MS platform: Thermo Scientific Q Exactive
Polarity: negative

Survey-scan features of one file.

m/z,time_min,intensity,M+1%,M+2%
160.936,2.92,1.5e5,-,-
202.026,2.92,5.6e4,-,-
140.964,2.93,2.7e5,-,-
184.919,2.93,2.9e4,-,-
89.051,2.94,6.3e4,-,-
263.012,2.94,4.6e4,-,-
222.030,2.95,5.6e4,-,-
216.088,2.95,4.3e4,-,-
101.981,2.95,3.8e4,-,-
141.070,2.96,2.9e5,-,-
179.038,2.96,1.5e5,-,-
146.082,2.96,1.3e5,-,-
88.040,2.96,1.3e5,-,-
116.051,2.96,1.0e5,-,-
328.078,2.96,6.1e4,-,-
300.106,2.96,5.9e4,-,-
133.051,2.96,5.2e4,-,-
219.077,2.96,4.4e4,-,-
182.920,2.96,4.0e4,-,-
144.992,2.96,3.4e4,-,-
153.017,2.96,3.2e4,-,-
363.203,2.96,3.1e4,-,-
294.179,2.96,2.9e4,-,-
134.866,2.97,3.0e5,-,-
254.080,2.97,2.0e5,-,-
244.100,2.97,1.6e5,-,-
165.056,2.97,6.0e4,-,-
249.049,2.97,5.8e4,-,-
437.214,2.97,4.4e4,-,-
124.984,2.97,4.3e4,-,-
105.046,2.97,3.5e4,-,-
322.077,2.97,3.4e4,-,-
219.101,2.97,3.3e4,-,-
172.106,2.97,3.1e4,-,-
204.064,2.97,3.1e4,-,-
162.056,2.98,1.6e5,12,-
143.991,2.98,1.3e5,-,-
285.086,2.98,1.1e5,-,-
177.077,2.98,8.8e4,-,-
165.069,2.98,4.3e4,-,-
216.041,2.98,3.0e4,-,-
102.020,2.99,6.4e4,-,-
118.066,2.99,5.1e4,-,-
158.061,2.99,4.4e4,-,-
157.077,2.99,4.1e4,-,-
243.103,2.99,3.6e4,-,-
261.134,2.99,3.1e4,-,-
98.949,2.99,2.9e4,-,-
144.045,3.00,1.2e5,-,-
253.031,3.00,1.0e5,-,-
127.897,3.01,2.5e5,-,-
175.025,3.01,1.2e5,-,-
234.976,3.01,9.2e4,-,-
148.906,3.01,5.7e4,-,-
164.005,3.02,7.6e4,-,-
236.971,3.02,3.6e4,-,-
158.939,3.03,1.0e5,-,-
246.981,3.03,9.0e4,-,-
204.971,3.03,7.5e4,-,-
286.974,3.03,4.2e4,-,-
328.984,3.03,3.8e4,-,-
256.986,3.03,3.6e4,-,-
141.071,3.05,2.6e5,-,-
151.026,3.05,8.4e4,-,-
181.009,3.06,7.7e4,-,-
182.922,3.06,6.3e4,-,-
341.076,3.06,4.9e4,-,-
401.097,3.06,4.2e4,-,-
295.050,3.07,4.2e4,-,-
139.015,3.07,3.0e4,-,-
79.957,3.08,1.4e5,-,-
130.135,3.10,1.9e5,-,-
124.052,3.10,1.2e5,-,-
103.957,3.10,4.5e4,-,-
74.024,3.11,1.2e5,-,-
143.916,3.11,7.2e4,-,-
182.922,3.11,4.4e4,-,-
140.964,3.12,2.0e5,-,-
208.985,3.13,2.8e5,-,-
83.001,3.13,6.5e4,-,-
144.067,3.13,4.4e4,-,-
322.069,3.14,1.2e5,-,-
288.014,3.14,4.1e4,-,-
229.144,3.14,3.1e4,-,-
99.926,3.15,1.1e5,-,-
237.208,3.15,7.0e4,-,-
260.122,3.15,3.1e4,-,-
406.070,3.15,2.8e4,-,-
116.035,3.15,2.5e5,-,-
131.084,3.15,8.7e4,-,-
142.998,3.15,6.6e4,-,-
531.084,3.15,4.4e4,-,-
215.104,3.15,3.3e4,-,-
123.963,3.16,2.7e5,-,-
384.088,3.16,2.2e5,-,-
319.094,3.16,1.6e5,-,-
259.073,3.16,1.5e5,-,-
238.088,3.16,9.7e4,-,-
199.038,3.16,6.6e4,-,-
120.987,3.16,4.3e4,-,-
173.956,3.16,3.9e4,-,-
215.129,3.16,3.6e4,-,-
224.803,3.16,3.2e4,-,-
141.030,3.16,2.9e4,-,-
231.099,3.17,3.0e5,11,-
184.958,3.17,1.1e5,-,-
167.021,3.17,8.6e4,-,-
250.068,3.17,8.4e4,-,-
181.029,3.17,6.6e4,-,-
337.044,3.17,5.8e4,-,-
230.103,3.17,4.0e4,-,-
273.098,3.17,3.9e4,-,-
132.030,3.17,3.7e4,-,-
215.067,3.17,3.5e4,-,-
126.020,3.17,3.4e4,-,-
197.082,3.17,3.2e4,-,-
135.030,3.19,2.5e5,-,-
96.960,3.19,2.3e5,-,-
206.010,3.19,2.2e5,-,-
173.045,3.19,2.0e5,-,-
114.936,3.19,1.4e5,-,-
195.033,3.19,1.2e5,-,-
200.020,3.19,8.4e4,-,-
173.093,3.19,8.4e4,-,-
201.040,3.19,7.5e4,-,-
278.070,3.19,7.3e4,-,-
527.134,3.19,7.2e4,-,-
149.045,3.19,7.0e4,-,-
221.067,3.19,7.0e4,-,-
279.095,3.19,6.8e4,-,-
125.097,3.19,6.2e4,-,-
196.073,3.19,5.8e4,-,-
497.172,3.19,5.8e4,-,-
475.190,3.19,4.7e4,-,-
145.062,3.19,4.7e4,-,-
223.064,3.19,4.4e4,-,-
299.092,3.19,4.4e4,-,-
125.061,3.19,4.3e4,-,-
81.953,3.19,4.2e4,-,-
247.082,3.19,4.1e4,-,-
156.030,3.19,4.1e4,-,-
287.034,3.19,4.1e4,-,-
418.001,3.19,3.9e4,-,-
217.035,3.19,3.7e4,-,-
360.071,3.19,3.5e4,-,-
139.051,3.19,3.4e4,-,-
227.937,3.19,3.4e4,-,-
163.061,3.19,3.2e4,-,-
362.106,3.19,3.2e5,-,-
305.045,3.19,3.2e5,12,-
171.066,3.19,2.6e5,-,-
187.061,3.19,2.6e5,-,-
249.022,3.19,2.2e5,-,-
154.966,3.19,2.0e5,-,-
125.007,3.19,1.9e5,-,-
231.087,3.19,1.4e5,-,-
233.103,3.19,1.2e5,-,-
181.014,3.19,1.2e5,-,-
263.113,3.19,1.2e5,-,-
245.103,3.19,1.1e5,-,-
217.108,3.19,1.0e5,-,-
144.030,3.19,9.4e4,-,-
201.113,3.19,9.2e4,-,-
215.056,3.19,8.8e4,-,-
106.981,3.19,8.5e4,-,-
150.023,3.19,8.2e4,-,-
209.049,3.19,8.2e4,-,-
173.057,3.19,7.9e4,-,-
125.004,3.19,7.8e4,-,-
289.129,3.19,7.8e4,-,-
213.077,3.19,7.3e4,-,-
199.061,3.19,6.5e4,-,-
229.108,3.19,6.1e4,-,-
182.997,3.19,6.1e4,-,-
238.091,3.19,6.0e4,-,-
250.039,3.19,5.9e4,-,-
229.072,3.19,5.8e4,-,-
247.119,3.19,5.2e4,-,-
182.046,3.19,5.0e4,-,-
168.981,3.19,4.9e4,-,-
157.014,3.19,4.5e4,-,-
319.140,3.19,4.5e4,-,-
231.124,3.19,4.4e4,-,-
276.055,3.19,3.9e4,-,-
177.040,3.19,3.8e4,-,-
153.031,3.19,3.7e4,-,-
259.082,3.19,3.6e4,-,-
262.003,3.19,3.6e4,-,-
133.014,3.19,3.6e4,-,-
105.955,3.19,3.5e4,-,-
245.066,3.19,3.5e4,-,-
243.087,3.19,3.4e4,-,-
245.139,3.19,3.2e4,-,-
273.000,3.19,3.1e4,-,-
227.092,3.19,3.0e4,-,-
252.055,3.20,2.7e5,-,-
99.006,3.20,2.5e5,-,-
219.087,3.20,2.3e5,-,-
122.976,3.20,2.3e5,-,-
71.014,3.20,2.0e5,-,-
201.077,3.20,1.9e5,-,-
350.109,3.20,1.3e5,-,-
127.077,3.20,1.1e5,-,-
207.956,3.20,1.0e5,-,-
217.072,3.20,9.4e4,-,-
105.019,3.20,7.8e4,-,-
167.002,3.20,6.5e4,-,-
124.991,3.20,6.5e4,-,-
179.056,3.20,5.9e4,-,-
249.098,3.20,5.8e4,-,-
172.025,3.20,5.8e4,-,-
261.098,3.20,5.6e4,-,-
235.082,3.20,5.4e4,-,-
200.986,3.20,4.9e4,-,-
185.045,3.20,4.6e4,-,-
170.046,3.20,4.5e4,-,-
191.056,3.20,4.5e4,-,-
121.072,3.20,4.4e4,-,-
239.023,3.20,3.8e4,-,-
164.000,3.20,3.6e4,-,-
113.036,3.20,3.4e4,-,-
287.114,3.20,3.4e4,-,-
194.997,3.20,3.2e4,-,-
167.046,3.20,3.1e4,-,-
391.197,3.20,3.0e4,-,-
310.997,3.20,3.0e4,-,-
175.061,3.21,1.5e5,-,-
203.092,3.21,1.3e5,-,-
132.094,3.21,8.2e4,-,-
83.049,3.21,6.4e4,-,-
199.969,3.21,5.6e4,-,-
121.972,3.21,4.5e4,-,-
127.052,3.21,4.0e4,-,-
166.018,3.21,4.0e4,-,-
209.012,3.21,3.4e4,-,-
158.020,3.21,3.2e4,-,-
173.082,3.22,2.9e5,-,-
140.964,3.22,1.0e5,-,-
143.035,3.22,7.1e4,-,-
80.965,3.22,4.5e4,-,-
188.101,3.22,4.4e4,-,-
180.030,3.22,3.6e4,-,-
134.895,3.23,3.1e5,-,-
238.039,3.23,1.7e5,-,-
157.051,3.23,1.4e5,-,-
181.018,3.23,1.4e5,-,-
203.056,3.23,7.7e4,-,-
165.041,3.23,6.2e4,-,-
95.980,3.23,4.6e4,-,-
141.092,3.23,3.5e4,-,-
136.892,3.24,9.4e4,-,-
138.971,3.24,8.5e4,-,-
257.103,3.24,3.9e4,-,-
210.008,3.24,3.9e4,-,-
106.041,3.25,1.1e5,-,-
158.009,3.25,7.9e4,-,-
76.970,3.25,6.6e4,-,-
194.906,3.25,6.1e4,-,-
105.046,3.25,4.1e4,-,-
96.977,3.25,3.1e4,-,-
269.139,3.25,2.9e4,-,-
141.071,3.27,1.3e5,-,-
265.083,3.27,9.7e4,-,-
112.052,3.27,3.4e4,-,-
186.104,3.28,2.4e5,-,-
243.010,3.28,9.3e4,-,-
246.005,3.28,9.3e4,-,-
326.188,3.28,7.2e4,-,-
181.135,3.28,7.0e4,-,-
185.155,3.28,6.5e4,-,-
298.156,3.28,5.4e4,-,-
213.186,3.28,4.0e4,-,-
224.131,3.28,3.3e4,-,-
229.144,3.28,2.9e4,-,-
315.181,3.28,2.8e4,-,-
299.202,3.29,8.6e4,-,-
149.047,3.29,5.1e4,-,-
313.165,3.29,3.6e4,-,-
295.264,3.29,3.2e4,-,-
161.045,3.30,2.8e5,-,-
131.035,3.30,2.6e5,-,-
149.061,3.30,5.5e4,-,-
183.992,3.30,2.9e4,-,-
177.092,3.31,4.5e4,-,-
241.156,3.31,3.1e4,-,-
115.077,3.32,2.4e5,-,-
430.390,3.32,8.1e4,-,-
301.217,3.32,8.1e4,-,-
136.991,3.32,7.3e4,-,-
205.160,3.32,5.4e4,-,-
402.359,3.32,4.8e4,-,-
119.947,3.32,3.8e4,-,-
153.031,3.32,3.2e4,-,-
256.236,3.33,2.4e5,-,-
140.035,3.33,1.6e5,-,-
131.071,3.33,1.5e5,-,-
184.025,3.33,1.0e5,-,-
281.249,3.33,9.5e4,-,-
156.005,3.33,5.6e4,-,-
213.094,3.33,4.5e4,-,-
242.078,3.33,4.5e4,-,-
156.060,3.33,3.0e4,-,-
131.084,3.34,1.6e5,-,-
87.045,3.34,1.5e5,-,-
140.963,3.34,1.4e5,-,-
293.176,3.34,1.3e5,-,-
96.046,3.34,1.0e5,-,-
226.075,3.34,9.7e4,-,-
147.019,3.34,8.7e4,-,-
147.021,3.34,6.7e4,-,-
118.030,3.34,3.6e4,-,-
154.940,3.34,2.8e4,-,-
271.228,3.35,4.3e4,-,-
292.011,3.35,3.7e4,-,-
142.925,3.35,3.2e4,-,-
124.984,3.35,3.0e4,-,-
91.030,3.35,2.9e4,-,-
253.086,3.36,2.9e5,-,-
297.153,3.36,2.5e5,-,-
166.996,3.36,7.5e4,-,-
339.200,3.36,6.1e4,-,-
211.134,3.36,5.2e4,-,-
100.040,3.36,4.8e4,-,-
519.347,3.36,3.4e4,-,-
72.009,3.36,3.1e4,-,-
431.393,3.36,3.1e4,-,-
156.998,3.37,1.0e5,-,-
227.202,3.37,9.0e4,-,-
229.992,3.37,6.1e4,-,-
142.998,3.37,4.9e4,-,-
78.919,3.37,3.7e4,-,-
123.045,3.37,3.2e4,-,-
405.213,3.37,3.1e4,-,-
327.181,3.37,3.1e4,-,-
226.996,3.37,2.9e4,-,-
199.170,3.38,2.3e5,-,-
182.009,3.38,5.1e4,-,-
158.127,3.38,3.7e4,-,-
118.005,3.38,3.0e4,-,-
126.056,3.39,1.7e5,-,-
82.030,3.39,1.3e5,-,-
156.001,3.39,1.3e5,-,-
102.028,3.39,1.0e5,-,-
145.070,3.39,9.4e4,-,-
297.243,3.39,7.1e4,-,-
254.034,3.39,4.0e4,-,-
121.072,3.40,3.8e4,-,-
226.012,3.40,3.3e4,-,-
129.075,3.40,2.8e4,-,-
143.108,3.41,2.5e5,-,-
129.092,3.41,1.2e5,-,-
187.107,3.41,3.2e4,-,-
94.030,3.43,7.8e4,-,-
118.023,3.43,4.2e4,-,-
200.174,3.43,3.7e4,-,-
166.984,3.43,3.2e4,-,-
312.172,3.44,8.9e4,-,-
166.996,3.44,7.1e4,-,-
206.942,3.44,4.8e4,-,-
269.249,3.44,3.6e4,-,-
176.984,3.44,3.4e4,-,-
115.921,3.44,3.1e4,-,-
294.094,3.45,3.6e4,-,-
151.076,3.45,2.8e4,-,-
136.017,3.46,7.1e4,-,-
157.006,3.46,3.4e4,-,-
100.023,3.46,2.8e4,-,-
230.047,3.47,9.4e4,-,-
144.111,3.47,2.9e4,-,-
101.061,3.48,1.7e5,-,-
130.136,3.49,2.2e5,-,-
166.996,3.49,7.3e4,-,-
154.947,3.49,5.1e4,-,-
202.072,3.49,3.2e4,-,-
150.039,3.50,8.8e4,-,-
144.958,3.50,7.5e4,-,-
255.197,3.50,3.9e4,-,-
163.988,3.50,2.9e4,-,-
196.011,3.51,3.5e4,-,-
79.957,3.52,1.6e5,-,-
161.936,3.52,3.9e4,-,-
146.046,3.53,3.4e4,-,-
124.052,3.55,6.7e4,-,-
83.001,3.55,5.0e4,-,-
80.917,3.55,4.3e4,-,-
83.050,3.55,4.1e4,-,-
245.139,3.55,2.8e4,-,-
250.145,3.56,3.8e4,-,-
246.981,3.56,3.1e4,-,-
171.139,3.57,1.9e5,-,-
149.047,3.57,1.2e5,-,-
245.043,3.58,2.8e5,-,-
181.966,3.60,5.4e4,-,-
140.964,3.61,1.7e5,-,-
123.963,3.61,9.8e4,-,-
113.989,3.61,3.1e4,-,-
164.058,3.62,9.7e4,-,-
142.998,3.62,3.4e4,-,-
83.050,3.64,2.8e4,-,-
130.040,3.70,2.1e5,-,-
